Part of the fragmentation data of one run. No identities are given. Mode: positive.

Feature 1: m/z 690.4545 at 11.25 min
226.952 51
666.783 42
667.122 44
667.456 854
667.792 999
668.126 685
668.459 316
668.793 126
669.130 40

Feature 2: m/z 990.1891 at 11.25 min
90.976 7
158.965 8
175.134 5
226.954 17
362.923 7
389.254 5
563.381 7
621.415 5
679.451 7
953.164 5
960.642 6
961.170 5
988.212 7
988.679 40
990.190 999

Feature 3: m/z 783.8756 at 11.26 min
226.951 72
764.193 791
764.528 809
764.862 587
765.199 304
765.531 82
765.867 33
783.875 999

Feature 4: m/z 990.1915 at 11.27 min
158.964 6
226.952 11
961.167 5
988.676 25
990.190 999

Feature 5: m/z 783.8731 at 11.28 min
226.951 57
667.450 23
764.192 592
764.530 717
764.862 431
765.194 179
765.524 79
765.865 49
783.875 999

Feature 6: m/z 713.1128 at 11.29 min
216.926 39
226.950 69
401.229 32
666.782 32
667.122 37
667.457 939
667.698 31
667.792 999
668.127 499
668.457 319
668.789 119
686.807 80
687.130 42
710.142 56
710.473 67
710.810 428
711.147 426
711.483 313
711.573 34

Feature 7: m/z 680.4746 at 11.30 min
117.091 138
331.209 79
337.105 495
338.111 85
365.137 999
366.140 258
380.245 101
389.251 241
409.268 120
409.772 79
438.288 144
438.790 99
447.294 264
448.294 79
467.310 116
496.332 128
505.333 240
563.378 254
621.418 281
622.423 87
677.454 80
680.466 170

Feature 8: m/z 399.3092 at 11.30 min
90.977 43
129.987 112
158.964 41
197.973 29
337.109 32
396.457 99
397.291 33
397.463 49
399.308 999

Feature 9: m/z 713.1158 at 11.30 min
158.963 33
226.951 55
265.966 33
667.455 912
667.792 999
668.126 554
668.458 363
668.790 80
710.141 70
710.476 71
710.809 450
711.148 512
711.481 394
711.567 38

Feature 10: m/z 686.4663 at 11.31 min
667.456 962
667.791 999
668.125 539
668.459 166
668.797 55

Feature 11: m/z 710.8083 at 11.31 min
226.952 78
365.136 191
366.143 61
399.214 33
607.390 43
667.388 39
667.456 858
667.790 999
668.123 587
668.458 219
668.795 71
669.126 31
686.132 49
686.465 91
686.799 98
687.143 63
687.473 49
707.489 181
708.502 116
710.812 451

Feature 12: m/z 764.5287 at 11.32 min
216.924 7
226.952 18
409.271 6
438.288 8
467.310 6
496.327 6
554.368 7
764.529 999

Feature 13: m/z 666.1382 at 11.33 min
175.133 309
226.949 435
351.227 339
380.247 558
389.249 668
409.268 532
409.766 302
438.288 698
438.792 423
447.293 858
467.311 637
467.815 288
496.329 543
505.336 527
525.348 440
563.377 488
621.415 822
622.421 319
662.583 368
663.463 999
664.470 420

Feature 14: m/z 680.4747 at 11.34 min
117.092 216
175.133 182
186.125 208
313.199 205
331.211 148
337.105 541
365.136 999
366.141 221
380.247 200
389.252 357
409.267 304
438.289 266
447.292 501
467.312 308
467.812 147
496.334 174
505.335 419
563.377 354
621.420 453
622.423 134
677.126 180
677.452 253

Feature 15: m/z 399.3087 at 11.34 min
90.976 58
129.987 106
158.966 43
396.456 65
397.298 31
397.463 62
399.309 999

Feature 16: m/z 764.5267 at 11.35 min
101.072 5
158.964 7
226.952 27
409.269 9
438.287 6
467.308 7
496.333 6
525.358 7
554.373 6
764.528 999

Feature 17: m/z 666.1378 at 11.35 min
226.952 335
371.238 274
380.247 527
389.250 616
409.267 537
438.291 618
447.294 653
467.307 542
467.815 350
496.326 508
496.830 291
505.333 603
525.351 300
554.372 269
563.374 501
621.414 631
663.464 999
664.470 421

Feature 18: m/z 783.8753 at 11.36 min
226.952 16
409.268 7
467.314 7
496.329 10
525.352 9
667.458 16
667.786 15
764.195 205
764.529 217
764.862 126
765.195 62
765.532 24
783.875 999

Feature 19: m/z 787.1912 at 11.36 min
764.193 159
764.527 198
764.859 121
765.197 79
765.532 33
783.541 597
783.875 999
784.210 674
784.544 385
784.879 155
785.214 61

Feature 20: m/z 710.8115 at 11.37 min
226.952 58
365.137 157
366.137 52
495.268 67
551.330 150
607.394 108
608.401 59
663.454 100
667.453 838
667.790 999
668.123 646
668.461 259
668.795 86
686.131 185
686.470 266
686.800 271
687.141 178
687.470 76
687.804 76
707.488 185
708.502 108
710.807 443

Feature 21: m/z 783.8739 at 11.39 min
90.978 5
226.949 20
265.962 6
438.290 7
496.328 9
667.791 7
764.191 109
764.526 136
764.861 74
765.199 35
765.528 14
765.868 7
781.550 5
783.875 999

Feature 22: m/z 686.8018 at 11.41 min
667.456 852
667.790 902
668.126 526
668.457 203
668.794 61
686.802 999

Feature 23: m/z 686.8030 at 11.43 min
667.457 539
667.791 489
668.126 292
668.458 130
668.797 39
686.803 999

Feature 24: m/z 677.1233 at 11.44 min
117.091 79
129.988 70
226.953 220
265.963 157
313.202 72
331.210 76
337.105 596
338.106 92
365.135 999
366.140 216
380.246 154
389.249 161
409.269 111
438.290 103
438.785 73
447.293 152
467.312 73
496.330 87
505.332 142
563.379 180
621.418 212
677.124 853

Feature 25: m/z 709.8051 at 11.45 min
158.966 39
226.952 56
265.965 30
365.137 483
366.140 130
667.458 352
667.791 300
668.126 182
668.461 64
686.133 418
686.469 383
686.712 31
686.804 999
687.137 918
687.474 688
687.807 436
688.143 112
688.478 48
707.492 235

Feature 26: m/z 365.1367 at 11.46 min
90.976 760
105.035 53
158.964 452
163.075 50
226.952 238
243.100 43
365.137 999

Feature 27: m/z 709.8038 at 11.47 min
216.922 39
226.951 30
365.135 216
366.137 65
667.454 181
667.794 224
668.130 122
668.468 47
686.132 276
686.467 351
686.805 999
687.139 932
687.473 749
687.810 309
688.143 110
688.477 32
707.493 219

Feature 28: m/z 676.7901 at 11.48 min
117.092 55
129.988 87
158.963 64
226.953 244
265.965 197
337.106 509
338.105 81
365.137 999
366.140 144
380.245 77
380.746 47
389.252 120
409.268 49
438.287 65
438.788 53
447.291 103
467.314 89
496.333 54
505.341 60
563.379 104
621.419 81
676.788 611

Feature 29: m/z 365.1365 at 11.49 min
90.977 974
158.965 528
163.072 34
226.951 234
243.099 75
365.137 999

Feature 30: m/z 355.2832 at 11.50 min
82.945 43
90.977 60
158.964 128
355.282 999

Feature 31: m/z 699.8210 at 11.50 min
90.977 74
117.091 50
158.964 233
226.952 999
294.941 47
313.199 63
362.927 124
371.242 46
380.249 66
389.250 88
409.266 71
438.293 56
447.296 86
467.310 102
505.335 75
525.359 48
554.376 54
563.371 111
621.419 93
676.787 51
677.449 60
679.456 94

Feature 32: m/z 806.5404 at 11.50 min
226.952 149
265.961 92
362.928 32
764.197 35
764.531 31
783.202 36
783.545 775
783.765 34
783.877 999
784.213 707
784.546 308
784.879 93
785.212 66
785.547 32
804.640 35

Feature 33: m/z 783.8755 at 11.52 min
409.266 5
438.286 6
467.311 9
496.328 6
764.193 17
764.527 20
764.860 11
765.198 6
783.876 999

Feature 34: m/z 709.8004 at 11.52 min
365.136 111
366.138 36
686.130 78
686.468 81
686.804 828
687.139 999
687.472 649
687.807 286
688.140 100
688.478 38
707.492 77

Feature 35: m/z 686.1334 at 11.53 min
117.091 23
380.249 39
389.251 29
409.266 35
438.290 44
438.794 30
447.295 48
467.311 40
496.333 34
505.333 35
525.348 36
525.858 23
563.377 32
621.416 29
667.456 225
667.791 181
668.124 108
668.462 31
679.458 53
683.410 25
686.132 999

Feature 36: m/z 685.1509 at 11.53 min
117.092 252
157.106 255
380.247 514
389.251 311
409.268 429
438.287 611
447.293 454
467.309 459
496.332 516
505.335 435
525.349 420
563.376 306
621.420 423
667.454 999
667.795 798
679.460 679
683.426 290

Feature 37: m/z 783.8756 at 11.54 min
226.952 7
438.287 6
467.308 5
496.332 9
764.194 10
764.525 12
764.868 7
783.876 999

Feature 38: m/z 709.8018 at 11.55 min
365.136 97
686.132 51
686.468 48
686.803 856
687.138 999
687.472 669
687.808 329
688.142 114
688.473 35
707.493 62

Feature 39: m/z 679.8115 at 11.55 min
117.091 84
186.125 64
226.952 69
337.104 437
338.109 113
365.137 999
366.138 238
380.249 130
389.252 73
409.265 111
438.290 116
447.292 123
467.310 122
467.821 59
496.327 102
496.833 60
505.333 80
525.357 94
676.788 280
677.120 316
677.458 246
677.794 106

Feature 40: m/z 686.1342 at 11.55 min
117.091 45
380.250 42
389.251 54
409.265 73
409.768 53
438.288 81
438.788 50
447.293 66
467.308 74
467.807 51
496.331 49
505.333 72
525.352 56
563.373 52
621.416 59
667.455 126
667.790 157
668.125 90
679.459 78
680.457 43
683.416 41
686.132 999

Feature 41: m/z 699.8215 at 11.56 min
117.091 125
158.964 234
175.134 149
226.952 999
351.229 90
362.927 122
371.242 80
380.245 105
389.249 213
409.269 180
438.287 157
438.791 135
447.295 220
467.307 145
467.809 73
496.332 123
505.335 217
563.373 189
621.420 219
679.460 280
680.457 88
696.806 75

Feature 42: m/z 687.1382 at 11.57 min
686.131 31
686.466 30
686.803 875
686.990 7
687.138 999
687.341 5
687.473 667

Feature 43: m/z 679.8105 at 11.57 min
117.091 55
226.954 59
337.104 374
338.109 92
365.138 999
366.140 200
380.249 98
380.751 53
389.254 114
409.262 121
409.770 56
438.289 154
438.791 56
447.294 87
467.308 113
496.327 67
496.835 55
525.351 59
554.375 64
676.792 140
677.124 164
677.454 105

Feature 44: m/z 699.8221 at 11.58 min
117.091 168
158.964 269
175.133 136
226.952 999
313.200 140
331.208 108
362.924 129
389.249 237
409.268 195
438.287 187
438.789 116
447.292 424
448.298 105
467.310 192
496.330 159
505.333 245
525.350 137
563.377 202
621.416 231
622.420 141
679.460 380
680.462 138

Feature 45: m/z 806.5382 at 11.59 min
226.952 89
265.965 46
783.542 820
783.875 999
784.212 642
784.543 402
784.879 156
785.213 66
802.887 38

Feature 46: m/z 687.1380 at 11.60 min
686.132 15
686.467 18
686.803 871
687.138 999
687.473 675

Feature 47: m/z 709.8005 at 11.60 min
365.136 41
686.804 848
687.138 999
687.473 712
687.808 330
688.138 124
688.475 38
706.148 30
707.495 40

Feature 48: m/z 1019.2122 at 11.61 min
117.091 9
158.963 8
226.950 18
430.913 9
621.418 8
737.490 6
784.218 12
911.616 8
990.179 6
1016.241 6
1017.707 14
1019.211 999

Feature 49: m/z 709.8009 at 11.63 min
365.135 39
686.804 840
687.138 999
687.473 695
687.808 319
688.141 137
688.477 39
706.147 56
706.483 50
707.489 31

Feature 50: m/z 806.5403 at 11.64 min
226.952 52
265.962 45
783.542 825
783.875 999
784.212 685
784.546 410
784.877 156
785.212 63
802.891 76
803.216 62
803.556 40

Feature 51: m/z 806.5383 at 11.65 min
226.953 82
265.964 48
783.543 851
783.785 41
783.877 999
784.211 678
784.547 372
784.880 200
785.214 70
802.891 53
803.228 49

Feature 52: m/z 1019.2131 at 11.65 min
175.136 6
226.952 15
795.536 7
1017.692 11
1019.214 999

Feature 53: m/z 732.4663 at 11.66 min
226.953 98
256.967 34
265.965 70
686.806 914
687.140 999
687.472 588
687.811 235
688.143 144
688.471 39
705.824 32
706.143 75
706.485 82
706.823 77
729.489 46
730.160 391
730.493 500
730.830 312

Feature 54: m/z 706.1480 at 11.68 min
158.964 47
226.953 158
365.138 67
686.805 944
687.140 999
687.474 613
687.809 251
688.141 67
706.151 256

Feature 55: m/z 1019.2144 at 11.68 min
158.964 12
226.954 17
337.111 5
362.928 11
737.518 7
853.598 6
1017.708 6
1019.215 999

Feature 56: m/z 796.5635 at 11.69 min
157.122 340
175.133 402
380.246 375
389.251 425
409.270 816
438.288 999
447.292 520
467.313 708
467.812 343
496.334 674
496.835 507
505.333 406
525.351 507
525.857 489
554.373 649
554.877 338
583.394 348
621.420 453
679.462 485
737.508 711
793.214 498
793.547 551

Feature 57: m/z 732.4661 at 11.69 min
158.963 43
226.952 123
265.961 49
686.675 31
686.806 860
687.139 999
687.472 586
687.807 395
688.143 137
688.482 44
706.148 98
706.488 220
706.820 127
707.158 56
729.823 44
730.079 31
730.161 429
730.494 553
730.829 282

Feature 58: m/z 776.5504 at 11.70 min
186.126 142
226.952 318
351.225 145
380.246 202
380.751 93
409.269 217
438.288 272
447.294 122
467.309 274
496.328 207
505.331 96
525.357 219
554.375 121
583.399 128
583.894 101
686.805 297
687.144 393
687.479 170
706.633 999
707.641 301
737.508 135
773.855 144

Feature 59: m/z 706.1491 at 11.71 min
158.964 59
226.951 192
365.135 60
686.805 999
687.138 977
687.473 573
687.809 243
688.142 73
706.151 427

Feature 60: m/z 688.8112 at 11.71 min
686.804 872
687.139 999

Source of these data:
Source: Homo sapiens
Acquired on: impact
Method: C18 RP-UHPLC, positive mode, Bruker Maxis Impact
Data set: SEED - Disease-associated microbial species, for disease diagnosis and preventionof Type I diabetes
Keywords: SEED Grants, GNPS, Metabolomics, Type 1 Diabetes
